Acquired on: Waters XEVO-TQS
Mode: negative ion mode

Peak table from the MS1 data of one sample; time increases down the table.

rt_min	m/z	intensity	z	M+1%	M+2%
3.23	135.731	1.5e6	-	-	-
3.23	135.795	1.2e6	-	-	-
3.23	339.421	1.2e6	-	-	-
3.26	310.992	1.7e6	-	-	-
3.26	339.229	1.7e6	-	-	-
3.30	147.001	4.3e6	-	-	-
3.30	297.098	1.3e6	-	-	-
3.33	311.184	1.6e6	-	-	-
3.33	254.965	1.0e6	-	-	-
3.33	820.738	8.9e5	-	-	-
3.36	324.823	2.5e6	-	-	-
3.36	135.667	2.3e6	-	-	-
3.36	60.866	1.3e6	-	-	-
3.36	126.701	1.2e6	-	-	-
3.36	162.883	6.5e5	-	-	-
3.40	123.755	9.4e5	-	-	-
3.40	283.203	8.9e5	-	-	-
3.40	147.770	8.1e5	-	-	-
3.47	255.477	9.2e5	-	-	-
3.47	283.139	9.0e5	-	-	-
3.50	311.248	1.7e6	-	-	-
3.50	126.637	8.2e5	-	-	-
3.53	310.736	1.8e6	-	-	-
3.53	310.800	1.0e6	-	-	-
3.53	172.937	8.6e5	-	-	-
3.57	228.903	1.3e6	-	-	-
3.60	172.616	1.6e6	-	-	-
3.60	135.603	1.2e6	-	-	-
3.60	736.554	6.5e5	-	-	-
3.64	126.829	1.3e6	-	-	-
3.64	190.931	6.8e5	-	-	-
3.67	168.582	1.8e6	-	-	-
3.70	311.312	1.4e6	-	-	-
3.70	136.051	1.1e6	-	-	-
3.70	147.898	8.0e5	-	-	-
3.74	325.527	1.7e6	-	-	-
3.74	212.895	1.2e6	-	-	-
3.74	172.745	1.2e6	-	-	-
3.77	62.339	1.8e6	-	-	-
3.77	297.098	1.3e6	-	-	-
3.81	218.850	1.3e6	-	-	-
3.81	283.203	7.3e5	-	-	-
3.81	339.037	6.8e5	-	-	-
3.84	173.001	2.0e6	-	-	-
3.84	168.454	1.5e6	-	-	-
3.84	95.321	9.1e5	-	-	-
3.87	126.957	1.6e6	-	-	-
3.87	60.930	1.5e6	-	-	-
3.87	212.959	1.4e6	-	-	-
3.87	283.075	1.1e6	-	-	-
3.87	127.021	9.3e5	-	-	-
3.91	338.973	2.1e6	-	-	-
3.91	339.421	9.7e5	-	-	-
3.94	310.864	2.4e6	-	-	-
3.94	338.909	8.8e5	-	-	-
3.98	310.928	2.0e6	-	-	-
3.98	296.713	9.3e5	-	-	-
3.98	325.591	5.6e5	-	-	-
4.01	311.120	1.3e6	-	-	-
4.01	338.845	1.1e6	-	-	-
4.01	339.165	7.8e5	-	-	-
4.01	296.970	6.9e5	-	-	-
4.04	194.773	1.3e6	-	-	-
4.08	94.809	2.8e6	-	-	-
4.11	282.819	8.0e5	-	-	-
4.15	94.489	1.7e6	-	-	-
4.15	135.987	1.5e6	-	-	-
4.15	228.455	1.1e6	-	-	-
4.15	148.090	8.8e5	-	-	-
4.18	135.859	1.8e6	-	-	-
4.18	324.695	1.8e6	-	-	-
4.18	146.361	1.4e6	-	-	-
4.18	219.298	7.4e5	-	-	-
4.21	255.029	2.0e6	-	-	-
4.21	172.809	1.1e6	-	-	-
4.21	61.379	9.0e5	-	-	-
4.21	172.552	8.4e5	-	-	-
4.21	126.765	8.1e5	-	-	-
4.21	212.895	7.2e5	-	-	-
4.21	325.655	6.4e5	-	-	-
4.28	60.674	1.7e6	-	-	-
4.28	311.376	1.5e6	-	-	-
4.28	325.527	1.3e6	-	-	-
4.28	60.546	1.1e6	-	-	-
4.32	147.386	1.0e6	-	-	-
4.32	255.157	9.0e5	-	-	-
4.32	296.585	8.5e5	-	-	-
4.32	96.922	7.9e5	-	-	-
4.35	325.271	2.2e6	-	-	-
4.35	296.841	1.3e6	-	-	-
4.35	339.293	1.1e6	-	-	-
4.38	60.738	1.5e6	-	-	-
4.38	147.834	1.2e6	-	-	-
4.42	228.135	3.8e6	-	-	-
4.42	228.071	3.2e6	-	-	-
4.42	94.873	1.8e6	-	-	-
4.42	324.759	1.5e6	-	-	-
4.42	126.829	1.3e6	-	-	-
4.42	126.637	1.1e6	-	-	-
4.42	841.096	6.4e5	-	-	-
4.45	95.193	2.1e6	-	-	-
4.45	147.706	1.3e6	-	-	-
4.45	297.162	1.3e6	-	-	-
4.45	134.706	1.0e6	-	-	-
4.45	327.128	9.3e5	-	-	-
4.45	254.965	8.7e5	-	-	-
4.45	135.539	8.4e5	-	-	-
4.49	311.056	1.5e6	-	-	-
4.49	148.154	9.1e5	-	-	-
4.49	148.282	6.9e5	-	-	-
4.52	94.745	2.1e6	-	-	-
4.52	147.770	1.2e6	-	-	-
4.55	227.943	3.1e6	-	-	-
4.55	311.248	2.0e6	-	-	-
4.55	218.786	1.4e6	-	-	-
4.55	229.096	9.6e5	-	-	-
4.55	60.610	9.2e5	-	-	-
4.55	740.907	9.0e5	-	-	-
4.55	254.773	8.5e5	-	-	-
4.59	227.879	2.7e6	-	-	-
4.59	132.593	2.0e6	-	-	-
4.59	262.969	1.8e6	-	-	-
4.59	132.657	1.2e6	-	-	-
4.62	339.037	1.1e6	-	-	-
4.62	132.977	1.0e6	-	-	-
4.62	283.011	9.5e5	-	-	-
4.66	297.098	1.4e6	-	-	-
4.66	226.854	1.2e6	-	-	-
4.69	292.808	9.1e6	-	-	-
4.69	236.011	4.8e6	-	-	-
4.69	220.963	4.0e6	-	-	-
4.69	236.203	3.6e6	-	-	-
4.69	226.982	1.2e6	-	-	-
4.72	61.186	2.4e6	-	-	-
4.72	235.563	1.7e6	-	-	-
4.72	297.034	1.5e6	-	-	-
4.72	133.105	1.1e6	-	-	-
4.76	169.351	1.5e6	-	-	-
4.76	190.739	1.5e6	-	-	-
4.76	172.680	1.2e6	-	-	-
4.76	95.321	9.1e5	-	-	-
4.79	147.578	1.5e6	-	-	-
4.79	127.085	1.2e6	-	-	-
4.83	227.559	1.8e6	-	-	-
4.83	297.226	1.6e6	-	-	-
4.83	62.339	1.5e6	-	-	-
4.83	126.701	1.3e6	-	-	-
4.86	228.199	2.9e6	-	-	-
4.86	310.800	1.6e6	-	-	-
4.86	60.802	1.5e6	-	-	-
4.86	225.061	1.3e6	-	-	-
4.86	123.947	1.2e6	-	-	-
4.86	232.938	9.9e5	-	-	-
4.86	311.440	9.5e5	-	-	-
4.89	313.169	1.8e6	-	-	-
4.89	228.903	1.4e6	-	-	-
4.89	310.672	1.4e6	-	-	-
4.89	95.257	1.4e6	-	-	-
4.89	256.886	1.2e6	-	-	-
4.89	229.160	1.2e6	-	-	-
4.89	215.969	1.1e6	-	-	-
4.93	190.995	2.2e6	-	-	-
4.93	218.850	1.7e6	-	-	-
4.93	173.065	1.2e6	-	-	-
4.96	136.563	1.4e6	-	-	-
4.96	190.611	8.3e5	-	-	-
5.00	228.263	2.3e6	-	-	-
5.00	255.285	1.4e6	-	-	-
5.00	292.680	1.2e6	-	-	-
5.03	212.703	2.0e6	-	-	-
5.03	324.759	1.8e6	-	-	-
5.03	310.864	1.5e6	-	-	-
5.03	228.647	1.5e6	-	-	-
5.03	212.767	1.3e6	-	-	-
5.03	316.627	1.1e6	-	-	-
5.03	312.849	9.8e5	-	-	-
5.03	219.234	8.4e5	-	-	-
5.06	228.327	2.5e6	-	-	-
5.06	180.877	1.5e6	-	-	-
5.06	339.229	1.5e6	-	-	-
5.06	136.307	1.5e6	-	-	-
5.06	60.674	1.4e6	-	-	-
5.06	229.096	1.3e6	-	-	-
5.06	126.637	1.1e6	-	-	-
5.06	163.011	8.9e5	-	-	-
5.10	126.829	1.9e6	-	-	-
5.10	311.248	1.8e6	-	-	-
5.10	61.122	1.5e6	-	-	-
5.10	400.631	1.1e6	-	-	-
5.10	296.713	1.0e6	-	-	-
5.13	227.751	2.6e6	-	-	-
5.13	311.312	1.5e6	-	-	-
5.13	119.913	1.4e6	-	-	-
5.13	127.213	1.1e6	-	-	-
5.17	297.290	1.7e6	-	-	-
5.17	162.627	1.6e6	-	-	-
5.17	313.041	1.5e6	-	-	-
5.17	364.968	1.2e6	-	-	-
5.20	163.075	1.8e6	-	-	-
5.20	178.316	1.6e6	-	-	-
